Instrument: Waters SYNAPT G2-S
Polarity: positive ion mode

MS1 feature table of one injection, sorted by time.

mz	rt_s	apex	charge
351.218	939	5.6e2	-
570.341	939	5.5e2	-
250.219	939	5.4e2	1
450.340	939	5.2e2	-
559.297	939	3.9e2	-
509.258	939	3.4e2	-
474.300	939	6.7e2	-
694.322	939	5.7e2	-
185.166	939	4.2e2	-
249.161	939	3.5e2	-
247.067	939	3.5e2	-
249.025	940	4.5e2	-
331.207	940	6.9e2	-
631.373	940	5.5e2	-
388.250	940	4.7e2	2
295.224	940	4.6e2	-
498.264	940	4.4e2	-
612.346	940	4.1e2	-
466.262	940	4.1e2	-
377.089	940	4.0e2	-
272.165	940	3.9e2	-
545.290	940	6.4e2	-
645.388	940	5.9e2	-
331.210	940	5.0e2	-
695.324	940	4.3e2	-
394.253	940	4.1e2	-
687.341	940	3.8e2	-
372.733	940	3.8e2	-
351.223	942	6.5e2	2
567.325	942	5.2e2	-
454.239	942	4.3e2	-
351.214	943	6.5e2	2
590.376	943	5.9e2	-
147.012	943	4.2e2	-
519.308	943	4.0e2	-
389.218	944	5.2e2	-
656.409	944	3.9e2	-
169.120	944	3.8e2	-
479.271	945	5.5e2	-
390.218	945	5.1e2	-
328.705	945	5.0e2	-
302.193	945	4.1e2	-
405.207	948	3.7e2	-
151.033	948	3.5e2	-
570.336	949	5.1e2	-
396.259	949	3.8e2	-
471.185	949	3.6e2	-
485.280	951	5.0e2	-
329.713	951	4.8e2	-
177.040	951	3.7e2	-
466.267	951	5.3e2	-
387.196	951	4.1e2	-
592.385	951	3.9e2	-
454.233	951	3.7e2	-
470.269	951	5.3e2	-
351.200	951	4.3e2	-
295.693	951	3.8e2	-
586.360	951	3.7e2	-
377.086	951	3.7e2	-
479.261	951	3.6e2	-
480.278	951	3.5e2	-
372.760	952	5.9e2	-
343.711	952	4.6e2	-
409.264	952	3.6e2	-
305.067	953	4.2e2	-
389.216	954	6.0e2	-
264.080	954	4.9e2	-
370.292	954	4.8e2	-
590.383	954	4.1e2	-
454.237	954	3.9e2	-
695.371	954	3.6e2	-
337.228	955	4.0e2	-
739.329	955	3.5e2	-
493.312	956	4.5e2	-
474.312	956	3.7e2	-
481.323	956	4.1e2	-
248.181	956	4.1e2	-
288.178	956	3.8e2	-
348.189	957	5.0e2	-
344.205	957	4.0e2	-
167.155	957	3.9e2	-
247.064	957	5.6e2	-
475.289	957	4.3e2	-
396.262	957	4.3e2	-
316.192	957	4.2e2	-
294.670	957	4.2e2	-
337.212	957	4.1e2	-
377.090	957	4.0e2	-
776.429	957	3.9e2	-
563.385	957	3.5e2	-
507.321	957	6.0e2	-
545.339	957	4.7e2	-
238.123	957	4.2e2	-
701.423	957	3.7e2	-
282.197	957	4.6e2	-
563.351	957	4.5e2	-
390.215	957	3.6e2	-
507.252	957	5.7e2	-
410.291	957	4.7e2	-
581.338	957	3.8e2	-
655.425	957	3.5e2	-
140.003	958	4.5e2	-
266.173	959	4.9e2	-
226.181	961	6.1e2	-
495.355	961	6.6e2	-
351.211	961	3.8e2	-
567.330	961	5.0e2	-
570.340	961	4.5e2	-
635.400	962	5.8e2	-
562.316	962	4.7e2	-
153.139	962	4.2e2	-
405.205	962	3.6e2	-
619.379	963	5.9e2	-
474.319	963	4.1e2	-
279.173	963	3.9e2	-
463.252	964	6.3e2	-
427.333	964	5.2e2	-
551.324	964	4.9e2	-
559.298	964	3.9e2	-
328.212	964	3.8e2	-
474.300	964	6.4e2	-
656.406	964	5.9e2	-
389.215	964	5.5e2	2
545.340	964	5.4e2	-
464.251	964	4.8e2	-
435.235	964	4.5e2	-
501.291	964	4.3e2	-
323.198	964	4.6e2	-
642.387	964	3.6e2	-
403.273	965	3.5e2	-
337.231	965	5.2e2	-
207.005	965	5.6e2	-
506.266	965	4.8e2	-
256.966	965	4.0e2	-
432.203	965	3.7e2	-
246.997	966	4.5e2	-
354.209	966	3.6e2	-
249.161	966	3.7e2	-
393.287	966	3.4e2	-
434.259	967	4.9e2	-
381.217	967	3.6e2	-
618.324	967	3.5e2	-
281.225	967	3.9e2	-
282.200	968	4.1e2	-
373.259	968	6.5e2	-
407.224	968	4.7e2	-
489.263	968	3.7e2	-
281.223	968	3.7e2	-
319.085	969	4.7e2	-
448.333	969	3.4e2	-
374.758	969	6.8e2	-
403.269	969	5.2e2	-
310.192	970	6.8e2	-
700.432	970	5.9e2	-
146.090	970	4.4e2	-
567.323	970	4.4e2	-
344.205	970	4.2e2	-
562.312	970	4.0e2	-
282.196	970	5.1e2	-
170.129	970	4.2e2	-
404.218	970	4.6e2	-
279.095	970	4.3e2	-
348.193	971	3.7e2	-
546.332	971	6.9e2	-
351.718	971	4.8e2	-
590.387	971	4.4e2	-
403.262	971	4.9e2	-
569.340	971	3.9e2	-
209.012	971	3.9e2	-
234.113	971	3.6e2	-
656.407	972	5.4e2	-
635.386	972	5.1e2	-
185.166	975	5.2e2	-
351.220	975	4.6e2	-
566.326	976	6.6e2	-
407.219	976	4.5e2	-
296.194	976	5.6e2	-
248.181	977	6.2e2	-
429.277	977	3.4e2	-
655.376	977	3.4e2	-
306.218	977	4.4e2	-
294.670	977	3.6e2	-
310.188	977	5.8e2	-
381.254	977	4.2e2	-
435.235	977	4.1e2	-
473.825	977	3.7e2	-
567.326	977	3.5e2	-
481.323	978	5.3e2	-
546.310	978	3.9e2	-
479.266	978	5.2e2	-
409.281	978	4.6e2	-
384.242	978	4.3e2	-
319.088	979	5.1e2	-
329.713	979	4.9e2	2
448.331	979	4.6e2	-
147.011	979	4.4e2	-
474.316	979	3.9e2	-
389.213	979	4.2e2	-
600.380	979	3.6e2	-
546.321	979	5.8e2	-
406.272	979	4.2e2	-
369.286	979	4.1e2	-
700.431	979	5.0e2	-
619.376	979	4.0e2	-
407.258	979	3.6e2	-
390.217	980	4.5e2	-
408.219	980	4.3e2	-
389.220	980	6.5e2	-
450.820	980	4.3e2	-
407.222	980	4.8e2	-
291.072	981	4.4e2	-
489.265	981	3.9e2	-
351.222	981	5.5e2	-
411.725	981	3.7e2	-
567.322	981	3.7e2	-
380.755	981	3.7e2	-
465.260	981	3.5e2	-
547.326	981	3.5e2	-
590.381	981	5.3e2	-
701.426	981	4.3e2	-
146.090	981	3.8e2	-
403.264	981	3.4e2	-
403.270	981	5.6e2	-
473.830	982	3.5e2	2
635.386	982	3.5e2	-
333.231	982	3.4e2	-
448.328	982	5.4e2	-
169.120	983	4.5e2	-
474.306	983	4.0e2	-
532.322	983	6.7e2	-
226.180	983	4.4e2	-
566.332	983	4.0e2	-
329.207	984	5.5e2	-
393.287	984	3.6e2	-
451.321	984	4.5e2	-
776.431	984	3.7e2	-
373.758	984	3.9e2	-
205.108	984	3.9e2	-
533.309	985	5.3e2	-
291.143	985	3.6e2	-
423.297	985	3.6e2	-
209.013	985	4.1e2	-
473.319	985	4.4e2	-
479.270	986	5.8e2	-
475.251	986	5.7e2	-
551.325	986	5.2e2	-
407.224	986	4.4e2	-
248.181	989	5.0e2	-
406.277	989	3.5e2	-
396.268	989	4.8e2	-
411.225	989	6.3e2	-
489.408	989	5.2e2	-
407.262	989	4.9e2	-
393.285	990	4.7e2	-
393.287	990	4.7e2	-
254.165	990	4.2e2	-
354.208	991	4.4e2	-
223.064	991	5.1e2	-
481.335	991	6.5e2	-
550.310	991	5.7e2	-
373.754	991	3.5e2	-
256.229	991	6.6e2	-
475.284	991	4.4e2	-
428.784	991	3.9e2	-
406.270	991	5.6e2	-
700.429	991	4.1e2	-
624.334	992	3.6e2	-
249.161	992	3.4e2	-
377.088	992	5.8e2	-
328.704	992	3.8e2	-
466.820	992	3.7e2	-
167.155	992	3.6e2	-
350.720	992	5.0e2	-
418.289	992	3.5e2	-
249.025	992	6.3e2	-
544.305	992	5.0e2	-
407.259	992	4.6e2	-
225.008	992	3.4e2	-
328.708	993	4.8e2	-
434.233	993	4.1e2	-
597.435	993	3.9e2	-
309.698	993	3.8e2	-
546.322	993	6.1e2	-
315.179	993	4.6e2	-
169.121	993	4.0e2	-
656.406	993	5.8e2	-
564.354	993	5.3e2	-
389.257	993	5.2e2	-
562.317	993	4.7e2	-
533.325	993	3.7e2	-
367.268	994	4.0e2	-
273.257	994	4.8e2	-
474.304	994	4.6e2	-
389.253	994	6.3e2	-
296.192	994	5.3e2	-
367.272	994	4.2e2	-
496.358	994	3.5e2	-
390.218	995	6.2e2	-
407.262	995	4.2e2	-
551.333	996	4.4e2	-
410.289	997	6.5e2	-
428.781	997	4.7e2	-
557.222	997	4.2e2	-
546.329	997	4.2e2	-
472.315	997	3.9e2	-
565.345	997	3.6e2	-
209.015	997	4.1e2	-
351.059	998	5.5e2	-
248.180	998	5.3e2	-
383.296	998	4.6e2	-
450.822	998	4.2e2	-
351.210	998	4.1e2	-
479.262	998	3.9e2	-
260.165	998	3.5e2	-
546.342	998	4.1e2	-
415.235	998	3.7e2	-
551.325	998	6.2e2	-
594.297	998	4.0e2	-
563.383	998	3.9e2	-
464.251	998	3.6e2	-
491.327	999	6.7e2	-
663.448	999	6.6e2	-
546.321	999	6.3e2	-
481.823	999	6.0e2	2
377.088	999	4.9e2	-
328.706	999	6.3e2	-
421.775	999	3.6e2	-
417.101	1000	6.0e2	-
225.676	1000	4.8e2	-
407.267	1000	4.1e2	-
475.286	1000	4.1e2	-
452.823	1000	4.1e2	-
453.343	1000	3.6e2	-
266.223	1000	4.8e2	-
562.308	1001	4.6e2	-
410.284	1001	4.2e2	-
333.227	1002	4.2e2	-
389.219	1003	5.7e2	-
410.792	1003	4.4e2	-
338.227	1003	4.1e2	-
308.230	1003	3.9e2	-
361.256	1003	3.6e2	-
565.351	1003	3.5e2	-
546.325	1003	6.9e2	-
507.322	1003	5.9e2	-
351.056	1003	6.2e2	-
227.212	1003	4.8e2	-
507.318	1003	4.6e2	-
481.322	1004	6.8e2	-
411.222	1004	4.6e2	-
479.269	1005	4.0e2	-
328.707	1005	4.0e2	-
473.829	1006	3.7e2	-
547.328	1006	5.0e2	-
476.288	1006	3.5e2	-
485.281	1006	4.7e2	-
551.326	1006	5.8e2	-
474.315	1006	3.8e2	2
481.818	1006	3.7e2	-
590.379	1006	3.4e2	-
407.265	1007	5.3e2	-
249.160	1008	4.6e2	-
388.721	1008	4.3e2	-
481.330	1008	4.4e2	-
409.281	1008	5.7e2	-
175.125	1009	4.5e2	-
634.392	1009	3.9e2	-
448.330	1009	5.4e2	-
435.249	1009	3.8e2	-
406.269	1009	3.7e2	-
517.306	1009	4.0e2	-
406.772	1009	5.4e2	-
466.783	1009	4.2e2	-
380.273	1009	4.0e2	-
423.296	1009	3.4e2	-
466.818	1010	4.3e2	-
404.304	1010	3.4e2	-
111.092	1010	4.3e2	-
242.223	1011	6.2e2	-
181.170	1011	3.8e2	-
394.254	1011	3.5e2	-
407.222	1011	6.3e2	-
507.272	1011	3.7e2	-
493.322	1011	4.1e2	-
564.332	1012	5.9e2	-
491.326	1012	5.7e2	-
181.171	1012	5.3e2	-
333.228	1012	4.4e2	-
317.701	1012	5.0e2	-
479.278	1012	3.8e2	-
263.210	1012	3.8e2	-
547.330	1012	5.4e2	-
663.445	1012	4.5e2	-
434.248	1012	6.2e2	-
507.326	1012	6.0e2	-
338.226	1012	4.8e2	-
562.314	1012	4.8e2	-
475.286	1013	4.0e2	-
209.012	1013	5.3e2	-
409.282	1013	6.1e2	-
